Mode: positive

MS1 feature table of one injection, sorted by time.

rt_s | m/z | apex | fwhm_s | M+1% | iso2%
312 | 827.323 | 3.3e1 | 3 | - | -
313 | 137.964 | 4.7e1 | 28 | - | -
313 | 617.261 | 5.0e1 | 4 | - | -
314 | 522.020 | 1.3e2 | 3 | - | -
314 | 747.318 | 7.6e1 | 3 | - | -
314 | 125.963 | 5.5e1 | 6 | - | -
314 | 518.016 | 4.3e1 | 3 | - | -
314 | 124.112 | 4.1e1 | 3 | - | -
314 | 442.061 | 3.6e1 | 3 | - | -
315 | 536.018 | 5.1e1 | 6 | - | -
315 | 238.090 | 4.9e1 | 4 | - | -
315 | 204.086 | 4.6e1 | 3 | - | -
315 | 524.020 | 4.4e1 | 4 | - | -
315 | 400.138 | 4.1e1 | 4 | - | -
315 | 481.186 | 1.0e2 | 4 | 25 | -
316 | 339.067 | 1.1e2 | 4 | - | -
316 | 335.056 | 1.1e2 | 8 | - | -
316 | 537.109 | 1.1e2 | 4 | - | -
316 | 501.135 | 3.8e1 | 4 | - | -
316 | 799.294 | 1.0e2 | 4 | 51 | -
316 | 619.232 | 4.5e1 | 4 | - | -
316 | 317.046 | 4.3e1 | 8 | - | -
316 | 149.020 | 3.6e1 | 7 | - | -
317 | 191.142 | 4.5e1 | 3 | - | -
317 | 127.037 | 3.5e1 | 9 | - | -
317 | 145.956 | 4.9e1 | 7 | - | -
317 | 843.319 | 4.6e1 | 3 | - | -
317 | 231.048 | 4.4e1 | 8 | - | -
317 | 186.980 | 3.7e1 | 5 | - | -
318 | 839.331 | 5.5e1 | 4 | - | -
318 | 539.102 | 4.7e1 | 8 | - | -
318 | 463.170 | 4.3e1 | 8 | - | -
318 | 185.113 | 3.8e1 | 5 | - | -
322 | 186.967 | 7.5e1 | 3 | - | -
322 | 592.171 | 6.4e1 | 3 | - | -
323 | 159.063 | 4.8e1 | 4 | - | -
325 | 149.022 | 3.7e1 | 8 | - | -
326 | 130.966 | 4.4e1 | 52 | - | -
326 | 872.324 | 3.7e1 | 2 | - | -
326 | 149.024 | 3.4e1 | 8 | - | -
328 | 207.137 | 7.2e1 | 4 | 20 | -
329 | 487.117 | 3.7e1 | 2 | - | -
330 | 186.965 | 7.3e1 | 5 | - | -
331 | 141.958 | 8.0e1 | 24 | - | -
332 | 457.201 | 6.4e1 | 4 | - | -
332 | 140.994 | 6.0e1 | 31 | - | -
334 | 147.933 | 7.3e1 | 13 | - | -
334 | 177.053 | 5.8e1 | 39 | - | -
334 | 186.953 | 4.4e1 | 4 | - | -
336 | 154.966 | 6.3e1 | 41 | - | -
336 | 158.961 | 1.3e2 | 135 | - | -
337 | 601.258 | 6.0e1 | 3 | - | -
338 | 229.139 | 6.6e1 | 5 | - | -
338 | 149.932 | 6.4e1 | 61 | - | -
339 | 207.154 | 8.2e1 | 4 | - | -
339 | 603.272 | 1.3e2 | 4 | 39 | -
339 | 551.125 | 7.0e1 | 4 | - | -
340 | 128.951 | 4.1e1 | 29 | - | -
340 | 649.278 | 5.0e1 | 3 | - | -
340 | 697.258 | 4.7e1 | 4 | - | -
340 | 207.069 | 3.8e1 | 4 | - | -
342 | 457.204 | 5.0e1 | 6 | 39 | -
343 | 114.959 | 3.6e1 | 10 | - | -
344 | 809.320 | 7.0e1 | 4 | 42 | -
344 | 178.989 | 4.5e1 | 37 | - | -
344 | 189.124 | 3.5e1 | 3 | - | -
344 | 154.967 | 6.4e1 | 37 | - | -
344 | 541.187 | 5.3e1 | 3 | - | -
344 | 139.985 | 4.8e1 | 6 | - | -
345 | 140.990 | 6.8e1 | 4 | - | -
345 | 149.022 | 4.9e1 | 26 | - | -
346 | 479.064 | 3.4e1 | 3 | - | -
347 | 171.149 | 6.5e1 | 5 | - | -
347 | 439.187 | 4.8e1 | 3 | - | -
347 | 191.140 | 4.3e1 | 3 | - | -
348 | 171.146 | 6.9e1 | 5 | - | -
348 | 182.963 | 4.9e1 | 4 | - | -
349 | 241.195 | 7.9e1 | 4 | 25 | -
349 | 551.129 | 4.3e1 | 9 | - | -
349 | 192.049 | 1.1e2 | 3 | 15 | -
350 | 141.957 | 7.7e1 | 61 | - | -
351 | 140.992 | 5.7e1 | 14 | - | -
351 | 182.959 | 4.8e1 | 13 | - | -
351 | 186.954 | 4.6e1 | 6 | - | -
351 | 139.985 | 4.1e1 | 5 | - | -
352 | 140.951 | 1.0e2 | 100 | - | -
353 | 736.303 | 4.4e1 | 3 | - | -
353 | 184.984 | 1.1e2 | 58 | - | -
353 | 114.959 | 3.9e1 | 7 | - | -
354 | 513.053 | 7.5e1 | 3 | - | -
354 | 663.265 | 3.4e1 | 6 | - | -
354 | 547.133 | 6.9e1 | 4 | - | -
354 | 335.056 | 4.7e1 | 3 | - | -
354 | 317.050 | 4.4e1 | 5 | - | -
355 | 737.081 | 5.3e1 | 5 | - | -
355 | 1237.512 | 4.9e1 | 5 | - | -
355 | 1237.027 | 5.4e1 | 4 | 127 | -
355 | 1236.768 | 4.4e1 | 4 | 85 | -
358 | 552.027 | 3.8e1 | 6 | - | -
358 | 489.132 | 1.0e2 | 4 | - | -
358 | 458.106 | 5.1e1 | 3 | - | -
358 | 231.972 | 4.2e1 | 5 | - | -
358 | 471.124 | 3.6e1 | 4 | - | -
359 | 218.103 | 1.2e2 | 3 | - | -
359 | 451.075 | 9.0e1 | 2 | - | -
359 | 545.052 | 8.7e1 | 4 | 36 | 50
359 | 138.126 | 8.4e1 | 3 | - | -
359 | 532.036 | 8.0e1 | 3 | - | -
359 | 292.033 | 7.6e1 | 4 | - | -
359 | 538.030 | 7.5e1 | 3 | - | -
359 | 506.155 | 4.9e1 | 3 | - | -
359 | 234.096 | 4.1e1 | 6 | - | -
359 | 506.058 | 4.0e1 | 4 | - | -
359 | 202.123 | 9.7e1 | 3 | - | -
359 | 252.104 | 8.3e1 | 4 | - | -
359 | 414.157 | 8.2e1 | 4 | - | -
359 | 456.079 | 7.1e1 | 4 | - | -
359 | 548.033 | 3.7e1 | 5 | - | -
360 | 827.326 | 4.9e1 | 3 | - | -
361 | 138.979 | 8.1e1 | 4 | - | -
361 | 186.972 | 6.4e1 | 4 | - | -
363 | 184.986 | 8.6e1 | 4 | - | -
364 | 178.989 | 4.8e1 | 54 | - | -
364 | 137.966 | 4.6e1 | 4 | - | -
364 | 147.933 | 7.5e1 | 32 | - | -
364 | 297.080 | 3.5e1 | 27 | - | -
364 | 114.959 | 3.2e1 | 10 | - | -
365 | 599.124 | 5.2e1 | 4 | - | -
365 | 101.966 | 4.8e1 | 20 | - | -
365 | 149.025 | 3.7e1 | 6 | - | -
367 | 139.988 | 4.6e1 | 14 | - | -
367 | 128.952 | 4.2e1 | 11 | - | -
371 | 397.037 | 3.9e1 | 3 | - | -
373 | 186.980 | 5.0e1 | 6 | - | -
373 | 343.268 | 4.3e1 | 4 | - | -
375 | 138.978 | 8.7e1 | 36 | - | -
376 | 147.935 | 6.9e1 | 11 | - | -
377 | 140.993 | 6.3e1 | 15 | - | -
378 | 677.273 | 7.9e1 | 4 | - | -
378 | 177.053 | 5.3e1 | 21 | - | -
379 | 395.034 | 4.9e1 | 6 | - | -
379 | 179.105 | 1.2e2 | 3 | - | -
379 | 161.094 | 9.8e1 | 4 | - | -
379 | 163.110 | 8.6e1 | 3 | - | -
379 | 189.091 | 7.5e1 | 4 | - | -
379 | 207.099 | 6.7e1 | 3 | - | -
379 | 231.972 | 6.7e1 | 5 | - | -
379 | 601.118 | 6.0e1 | 4 | - | -
379 | 366.040 | 4.2e1 | 3 | - | -
379 | 401.032 | 4.2e1 | 5 | - | -
379 | 133.099 | 3.7e1 | 5 | - | -
379 | 600.132 | 3.3e1 | 5 | - | -
380 | 599.120 | 1.2e2 | 4 | - | -
380 | 191.141 | 1.0e2 | 3 | 15 | -
380 | 631.263 | 9.0e1 | 5 | 35 | -
380 | 408.989 | 8.2e1 | 3 | - | -
380 | 421.181 | 5.1e1 | 3 | - | -
380 | 507.183 | 3.7e1 | 2 | - | -
380 | 631.271 | 8.4e1 | 5 | 37 | -
380 | 596.105 | 3.7e1 | 5 | - | -
381 | 140.954 | 8.0e1 | 5 | - | -
381 | 693.271 | 1.2e2 | 4 | 42 | -
381 | 725.253 | 3.7e1 | 3 | - | -
382 | 149.022 | 4.7e1 | 37 | - | -
382 | 186.980 | 4.3e1 | 5 | - | -
383 | 619.276 | 3.3e1 | 3 | - | -
384 | 545.215 | 6.9e1 | 4 | - | -
385 | 137.964 | 6.2e1 | 256 | - | -
385 | 128.949 | 3.3e1 | 10 | - | -
386 | 186.969 | 7.2e1 | 6 | - | -
386 | 149.932 | 8.0e1 | 83 | - | -
387 | 559.198 | 5.8e1 | 3 | - | -
388 | 145.954 | 6.7e1 | 81 | - | -
388 | 113.964 | 6.4e1 | 16 | - | -
389 | 140.996 | 4.8e1 | 7 | - | -
393 | 182.962 | 5.4e1 | 31 | - | -
394 | 186.979 | 4.4e1 | 5 | - | -
394 | 114.957 | 3.7e1 | 9 | - | -
395 | 179.106 | 3.6e1 | 4 | - | -
396 | 128.952 | 3.7e1 | 19 | - | -
397 | 182.962 | 4.6e1 | 10 | - | -
397 | 101.966 | 4.6e1 | 16 | - | -
398 | 663.258 | 1.0e2 | 3 | 40 | -
398 | 125.964 | 5.8e1 | 90 | - | -
400 | 647.269 | 5.0e1 | 5 | - | -
400 | 317.046 | 5.7e1 | 3 | - | -
400 | 101.967 | 4.1e1 | 5 | - | -
400 | 207.142 | 3.9e1 | 2 | - | -
400 | 454.183 | 3.6e1 | 5 | - | -
400 | 495.079 | 3.4e1 | 3 | - | -
401 | 493.081 | 9.0e1 | 3 | - | -
401 | 154.966 | 6.3e1 | 31 | - | -
402 | 113.964 | 6.7e1 | 20 | - | -
403 | 178.989 | 4.8e1 | 8 | - | -
403 | 149.023 | 4.8e1 | 57 | - | -
403 | 111.518 | 3.9e1 | 4 | - | -
405 | 140.994 | 6.6e1 | 12 | - | -
407 | 186.971 | 6.6e1 | 5 | - | -
407 | 140.951 | 1.0e2 | 74 | - | -
408 | 141.957 | 6.0e1 | 44 | - | -
